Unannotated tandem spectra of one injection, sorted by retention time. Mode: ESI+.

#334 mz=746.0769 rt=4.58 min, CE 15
135.087 (52), 147.963 (51), 213.948 (40), 225.003 (60), 226.002 (39), 278.002 (46), 279.012 (47), 285.014 (43), 285.061 (44), 292.007 (55), 292.015 (100), 326.008 (36), 358.063 (37), 399.074 (47), 399.988 (65), 402.998 (61), 516.064 (43), 729.073 (36)

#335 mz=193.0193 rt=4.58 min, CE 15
110.952 (65), 113.938 (54), 118.894 (54), 133.072 (73), 135.013 (73), 135.084 (100), 179.070 (62), 180.042 (85)

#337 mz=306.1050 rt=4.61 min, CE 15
119.060 (26), 120.064 (43), 129.042 (84), 133.075 (29), 147.082 (68), 147.085 (47), 157.070 (45), 175.074 (43), 186.070 (24), 193.081 (40), 208.856 (28), 209.828 (100), 210.830 (38), 237.865 (23), 244.183 (25), 250.840 (26), 274.080 (28), 284.351 (32)

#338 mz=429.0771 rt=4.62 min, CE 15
161.977 (13), 164.885 (10), 187.999 (10), 199.107 (16), 237.953 (13), 240.046 (11), 251.036 (12), 253.086 (100), 254.091 (10), 278.069 (10), 281.233 (22), 284.818 (14), 304.010 (10), 342.886 (17), 354.055 (11), 391.047 (15), 411.133 (11), 429.077 (48)

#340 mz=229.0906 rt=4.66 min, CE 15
114.936 (50), 116.104 (43), 132.879 (100), 147.964 (35), 149.879 (41), 150.060 (32), 150.883 (28), 151.866 (35), 157.069 (39), 168.889 (34), 173.892 (35), 173.964 (30), 173.969 (40), 183.071 (84), 196.126 (43), 222.798 (43)

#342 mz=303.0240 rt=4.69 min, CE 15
100.090 (49), 105.050 (39), 108.937 (39), 120.057 (58), 150.880 (34), 152.990 (70), 157.067 (34), 161.063 (36), 163.060 (34), 165.037 (58), 174.099 (34), 174.840 (55), 180.064 (71), 200.098 (55), 209.831 (100), 226.767 (54), 264.085 (34), 283.769 (49)

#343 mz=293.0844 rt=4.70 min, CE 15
119.064 (47), 121.955 (63), 130.051 (63), 133.953 (57), 144.049 (51), 145.071 (49), 154.058 (51), 174.870 (61), 175.075 (94), 190.039 (65), 209.895 (47), 213.034 (53), 245.176 (67), 255.859 (82), 255.931 (55), 265.056 (49), 271.827 (53), 293.088 (100)

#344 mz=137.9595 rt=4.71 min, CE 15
108.762 (100), 114.033 (100)

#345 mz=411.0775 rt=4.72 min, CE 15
120.055 (51), 122.071 (46), 123.059 (63), 132.018 (54), 137.069 (36), 147.054 (39), 151.893 (38), 152.023 (95), 166.051 (77), 180.012 (100), 199.024 (36), 203.065 (37), 235.086 (56), 260.727 (40), 326.950 (43), 329.953 (46), 361.937 (38), 395.178 (36)

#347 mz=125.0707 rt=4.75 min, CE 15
120.767 (100)

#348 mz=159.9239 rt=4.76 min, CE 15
102.003 (76), 120.032 (100), 133.049 (76), 133.069 (96)

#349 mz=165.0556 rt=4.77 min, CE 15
116.023 (25), 121.041 (100), 127.029 (20), 139.028 (35), 149.992 (61)

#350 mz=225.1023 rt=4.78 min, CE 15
115.107 (17), 121.038 (22), 121.042 (80), 122.042 (25), 123.986 (42), 126.923 (28), 136.020 (17), 138.073 (21), 143.056 (26), 149.061 (18), 149.874 (33), 162.099 (18), 164.994 (19), 169.878 (21), 177.051 (24), 178.049 (22), 195.064 (24), 225.103 (100)

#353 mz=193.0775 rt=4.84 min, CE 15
101.003 (60), 107.024 (42), 107.029 (81), 113.937 (52), 133.070 (52), 135.050 (100), 137.006 (70), 139.025 (35), 147.083 (48), 151.030 (52), 165.038 (89)

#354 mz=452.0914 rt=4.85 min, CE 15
105.010 (4), 112.051 (5), 112.967 (2), 123.017 (18), 124.022 (3), 128.082 (3), 131.022 (5), 138.062 (11), 149.028 (8), 204.093 (3), 261.097 (2), 276.099 (100), 277.077 (5), 277.100 (38), 279.092 (4), 289.935 (4), 301.069 (3), 356.889 (3)

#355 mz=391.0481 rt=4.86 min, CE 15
111.997 (43), 118.946 (42), 121.002 (80), 148.992 (59), 161.978 (66), 176.948 (37), 179.961 (39), 188.069 (53), 198.017 (53), 217.078 (38), 225.006 (96), 238.963 (58), 273.091 (51), 280.804 (39), 332.944 (45), 374.029 (46), 374.039 (100), 391.047 (46)

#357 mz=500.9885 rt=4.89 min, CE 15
144.036 (8), 198.972 (7), 198.977 (20), 269.025 (6), 275.981 (9), 323.095 (5), 324.996 (100), 325.072 (6), 325.691 (8), 326.001 (27), 327.001 (16), 365.984 (6), 380.727 (8), 398.982 (11), 410.489 (6), 410.998 (7), 413.068 (6), 438.983 (7)

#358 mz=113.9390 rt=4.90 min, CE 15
112.423 (100)

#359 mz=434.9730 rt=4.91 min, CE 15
228.995 (11), 233.909 (15), 249.788 (11), 266.738 (10), 294.019 (13), 323.014 (10), 323.984 (16), 324.019 (9), 324.991 (13), 332.058 (17), 340.015 (13), 353.020 (100), 354.018 (9), 354.025 (18), 355.036 (22), 356.927 (10), 356.934 (12), 434.972 (34)

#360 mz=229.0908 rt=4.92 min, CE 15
117.006 (32), 123.055 (35), 132.873 (32), 133.947 (30), 135.986 (60), 147.952 (35), 153.084 (60), 156.856 (49), 160.986 (100), 164.950 (42), 169.064 (33), 174.088 (33), 179.009 (60), 180.945 (46), 184.011 (40), 188.102 (35), 216.930 (42), 220.005 (39)

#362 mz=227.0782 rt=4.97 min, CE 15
124.975 (35), 127.036 (46), 132.076 (35), 132.887 (83), 145.080 (63), 149.075 (27), 149.080 (100), 161.966 (33), 167.894 (41), 172.066 (94), 176.003 (46), 185.948 (37), 209.085 (48), 220.799 (46)

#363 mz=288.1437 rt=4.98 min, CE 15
100.023 (49), 125.026 (49), 125.079 (83), 130.064 (88), 144.060 (80), 144.083 (91), 152.044 (41), 161.110 (86), 169.080 (67), 179.121 (100), 189.099 (44), 203.042 (47), 204.011 (59), 208.076 (86), 208.836 (76), 215.147 (51), 228.104 (88), 245.077 (59)

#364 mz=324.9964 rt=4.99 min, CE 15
120.007 (26), 165.005 (29), 167.017 (33), 176.997 (44), 179.013 (32), 185.068 (38), 193.032 (48), 209.841 (53), 221.055 (100), 223.033 (91), 223.039 (59), 224.039 (43), 227.852 (74), 227.927 (36), 245.863 (32), 247.086 (27), 283.053 (38), 307.958 (27)

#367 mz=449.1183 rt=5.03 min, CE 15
115.039 (5), 123.027 (8), 133.047 (12), 147.025 (12), 152.087 (12), 161.038 (13), 171.021 (11), 189.030 (84), 190.031 (7), 190.037 (4), 274.108 (89), 275.103 (4), 275.114 (7), 275.128 (5), 276.293 (4), 287.092 (6), 393.146 (4), 449.117 (100)

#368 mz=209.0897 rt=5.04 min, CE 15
104.045 (100), 113.936 (76), 114.945 (52), 119.033 (50), 122.950 (45), 127.048 (42), 127.938 (86), 130.966 (86), 132.887 (74), 137.029 (36), 150.115 (55), 152.876 (36), 168.903 (60), 173.973 (40), 190.977 (60), 193.974 (45), 202.154 (38), 209.093 (69)

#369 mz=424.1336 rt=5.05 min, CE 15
108.067 (5), 110.081 (8), 126.075 (3), 138.074 (5), 166.063 (4), 168.080 (6), 180.079 (100), 181.081 (13), 194.081 (2), 210.032 (4), 211.032 (4), 249.041 (3), 281.058 (2), 299.065 (6), 301.106 (2), 304.049 (4), 341.997 (4), 347.095 (2)

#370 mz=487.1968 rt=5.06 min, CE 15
138.961 (11), 138.987 (11), 151.056 (11), 156.020 (9), 157.044 (12), 163.060 (22), 196.099 (10), 225.053 (19), 229.092 (10), 265.042 (10), 266.032 (16), 274.907 (10), 310.163 (26), 311.165 (14), 337.270 (13), 349.054 (15), 352.703 (10), 487.201 (100)

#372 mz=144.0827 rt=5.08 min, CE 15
106.559 (42), 115.262 (23), 132.062 (31), 144.083 (100)

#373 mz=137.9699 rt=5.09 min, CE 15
122.058 (100)

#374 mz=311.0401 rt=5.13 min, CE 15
108.035 (89), 113.050 (29), 121.054 (19), 144.026 (21), 148.978 (17), 156.063 (89), 158.057 (15), 162.062 (18), 179.864 (19), 209.856 (100), 210.852 (33), 210.859 (21), 210.865 (24), 228.859 (19), 228.871 (23), 230.056 (16), 254.090 (21), 269.029 (21)

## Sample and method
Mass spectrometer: Waters SYNAPT G2-S
